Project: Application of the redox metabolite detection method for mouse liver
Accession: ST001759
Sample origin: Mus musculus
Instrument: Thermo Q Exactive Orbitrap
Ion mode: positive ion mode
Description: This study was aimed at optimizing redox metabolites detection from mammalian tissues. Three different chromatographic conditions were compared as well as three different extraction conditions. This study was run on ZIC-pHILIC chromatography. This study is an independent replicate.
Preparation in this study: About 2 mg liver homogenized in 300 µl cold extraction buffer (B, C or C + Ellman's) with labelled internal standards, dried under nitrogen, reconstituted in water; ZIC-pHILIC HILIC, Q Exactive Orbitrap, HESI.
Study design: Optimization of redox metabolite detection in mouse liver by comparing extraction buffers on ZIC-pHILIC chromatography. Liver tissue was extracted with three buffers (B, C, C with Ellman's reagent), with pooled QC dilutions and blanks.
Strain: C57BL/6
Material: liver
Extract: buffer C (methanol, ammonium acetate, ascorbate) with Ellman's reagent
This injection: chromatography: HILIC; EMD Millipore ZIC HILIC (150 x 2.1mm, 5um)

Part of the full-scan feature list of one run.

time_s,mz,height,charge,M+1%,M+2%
573,545.461,1.1e5,-,-,-
573,198.089,7.0e4,-,-,-
573,104.107,6.4e4,-,-,-
573,131.082,6.3e4,-,-,-
573,122.096,6.2e4,-,-,-
573,588.447,4.1e4,-,-,-
573,203.184,3.9e4,-,-,-
573,143.118,3.5e4,-,-,-
575,309.129,2.8e5,-,-,-
575,333.070,2.1e5,-,-,-
575,208.118,1.0e5,-,-,-
575,347.156,8.0e4,-,-,-
575,333.059,8.0e4,-,-,-
575,140.118,6.7e4,-,-,-
575,301.186,6.4e4,-,-,-
575,290.134,6.2e4,-,-,-
575,128.071,5.7e4,-,-,-
575,150.103,5.0e4,-,-,-
575,168.113,5.0e4,-,-,-
575,305.134,4.9e4,-,-,-
575,117.102,4.7e4,-,-,-
575,296.085,4.2e4,-,-,-
575,573.491,4.2e4,-,-,-
575,167.107,3.7e4,-,-,-
575,111.055,3.5e4,-,-,-
575,209.154,3.5e4,-,-,-
576,86.060,2.2e5,-,-,-
576,116.107,1.3e5,-,-,-
576,709.129,1.2e5,-,-,-
576,228.196,1.0e5,-,-,-
576,471.105,8.3e4,-,-,-
576,489.043,7.1e4,-,-,-
576,276.119,7.0e4,-,-,-
576,397.078,6.1e4,-,-,-
576,418.961,5.7e4,-,-,-
576,483.026,5.4e4,-,-,-
576,178.123,5.2e4,-,-,-
576,247.092,5.1e4,-,-,-
576,731.110,4.9e4,-,-,-
576,159.138,4.8e4,-,-,-
576,500.123,4.0e4,-,-,-
576,141.102,3.9e4,-,-,-
576,143.154,3.8e4,-,-,-
576,253.180,3.7e4,-,-,-
576,156.113,3.2e4,-,-,-
578,87.044,2.5e5,-,-,-
578,333.107,2.0e5,-,-,-
578,175.071,2.0e5,-,-,-
578,227.114,1.9e5,-,-,-
578,252.108,1.4e5,-,-,-
578,192.024,1.3e5,-,-,-
578,156.964,9.1e4,-,-,-
578,145.061,8.5e4,-,-,-
578,227.034,8.0e4,-,-,-
578,518.087,8.0e4,-,-,-
578,492.405,7.8e4,-,-,-
578,316.059,6.5e4,-,-,-
578,570.125,5.8e4,-,-,-
578,234.077,5.5e4,-,-,-
578,245.113,5.3e4,-,-,-
578,337.088,4.8e4,-,-,-
578,544.173,4.3e4,-,-,-
578,568.184,4.1e4,-,-,-
578,338.182,3.7e4,-,-,-
579,154.074,2.4e5,-,-,-
579,332.145,1.6e5,-,-,-
579,333.103,1.3e5,-,-,-
579,278.123,1.2e5,-,-,-
579,266.123,9.3e4,-,-,-
579,227.102,8.0e4,-,-,-
579,149.058,7.0e4,-,-,-
579,318.129,6.2e4,-,-,-
579,226.081,5.9e4,-,-,-
579,163.098,5.4e4,-,-,-
579,74.098,5.2e4,-,-,-
579,437.345,5.1e4,-,-,-
579,150.027,4.9e4,-,-,-
581,238.045,1.8e5,-,-,-
581,569.061,1.4e5,-,-,-
581,160.072,4.8e4,-,-,-
581,85.048,3.9e4,-,-,-
582,496.340,1.7e5,1,31,-
582,148.056,1.6e5,-,-,-
582,859.129,1.1e5,-,-,-
582,549.033,1.0e5,-,-,-
582,145.050,1.0e5,-,-,-
582,157.134,5.5e4,-,-,-
582,611.184,4.5e4,-,-,-
584,205.053,2.4e5,-,-,-
584,562.095,1.7e5,-,-,-
584,264.107,1.4e5,-,-,-
584,198.053,1.3e5,-,-,-
584,161.129,1.1e5,-,-,-
584,538.134,9.8e4,-,-,-
584,220.082,8.5e4,-,-,-
584,559.095,6.4e4,-,-,-
584,242.063,5.9e4,-,-,-
584,401.239,4.6e4,-,-,-
585,837.147,2.1e5,1,41,23
585,516.153,1.4e5,-,-,-
585,172.072,1.3e5,-,-,-
585,720.125,1.2e5,-,-,-
585,246.097,1.1e5,-,-,-
585,274.103,8.3e4,-,-,-
585,285.119,7.6e4,-,-,-
585,328.057,7.2e4,-,-,-
585,548.142,5.3e4,-,-,-
585,460.269,3.4e4,-,-,-
587,592.138,8.8e4,-,-,-
587,86.096,6.7e4,-,-,-
587,136.087,4.9e4,-,-,-
587,151.112,3.4e4,-,-,-
588,710.117,2.6e5,1,37,-
588,250.093,2.1e5,-,-,-
588,509.061,9.0e4,-,-,-
588,743.143,8.8e4,-,-,-
588,505.129,7.3e4,-,-,-
588,340.028,7.2e4,-,-,-
588,299.100,5.8e4,-,-,-
588,156.042,5.7e4,-,-,-
588,108.056,3.0e4,-,-,-
589,376.026,2.6e5,-,-,-
589,202.071,1.7e5,-,-,-
589,88.039,1.4e5,-,-,-
589,272.999,1.1e5,-,-,-
589,130.061,8.4e4,-,-,-
589,158.045,8.2e4,-,-,-
589,222.029,7.4e4,-,-,-
589,416.373,7.1e4,-,-,-
589,340.988,7.0e4,-,-,-
589,505.372,6.4e4,-,-,-
589,76.459,5.5e4,-,-,-
589,488.042,5.4e4,-,-,-
589,256.263,4.6e4,-,-,-
589,148.025,4.5e4,-,-,-
589,542.068,4.0e4,-,-,-
591,176.055,1.1e5,-,-,-
591,116.034,9.7e4,-,-,-
591,126.266,7.7e4,-,-,-
591,721.045,6.2e4,-,-,-
591,76.458,5.0e4,-,-,-
591,143.154,4.7e4,-,-,-
591,305.268,4.2e4,-,-,-
591,115.075,4.1e4,-,-,-
592,582.061,1.9e5,-,-,-
592,965.099,1.8e5,1,36,-
592,543.022,1.3e5,-,-,-
592,263.049,1.1e5,-,-,-
592,246.156,8.0e4,-,-,-
592,234.185,6.6e4,-,-,-
592,80.973,6.2e4,-,-,-
592,715.029,5.9e4,-,-,-
592,504.768,5.7e4,-,-,-
592,71.073,5.4e4,-,-,-
592,139.055,5.0e4,-,-,-
592,339.108,4.5e4,-,-,-
592,206.066,4.3e4,-,-,-
592,232.169,3.7e4,-,-,-
594,113.107,2.5e5,-,-,-
594,155.010,1.8e5,-,-,-
594,345.105,1.7e5,-,-,-
594,251.994,1.2e5,-,-,-
594,199.017,1.1e5,-,-,-
594,270.097,1.1e5,-,-,-
594,113.071,1.0e5,-,-,-
594,308.071,7.5e4,-,-,-
594,141.139,7.3e4,-,-,-
594,442.037,7.2e4,-,-,-
594,361.153,5.5e4,-,-,-
594,114.055,5.3e4,-,-,-
594,142.123,5.0e4,-,-,-
594,415.211,4.2e4,-,-,-
594,277.043,3.7e4,-,-,-
595,306.058,1.7e5,-,-,-
595,356.087,1.3e5,-,-,-
595,932.096,7.9e4,-,-,-
595,219.097,7.6e4,-,-,-
595,214.047,4.7e4,-,-,-
595,332.999,4.2e4,-,-,-
595,294.122,3.7e4,-,-,-
597,190.047,2.8e5,-,-,-
597,302.063,2.5e5,-,-,-
597,554.995,8.9e4,-,-,-
597,475.095,8.8e4,-,-,-
597,367.004,8.8e4,-,-,-
597,115.112,5.9e4,-,-,-
598,284.053,2.3e5,-,-,-
598,364.073,1.2e5,-,-,-
598,561.012,1.1e5,-,-,-
598,450.043,8.9e4,-,-,-
598,353.020,8.3e4,-,-,-
598,258.984,7.7e4,-,-,-
598,176.962,7.2e4,-,-,-
598,416.053,6.8e4,-,-,-
598,210.977,5.3e4,-,-,-
598,468.016,4.7e4,-,-,-
598,182.165,4.5e4,-,-,-
598,156.138,4.3e4,-,-,-
598,316.115,3.4e4,-,-,-
600,806.569,2.4e5,1,59,-
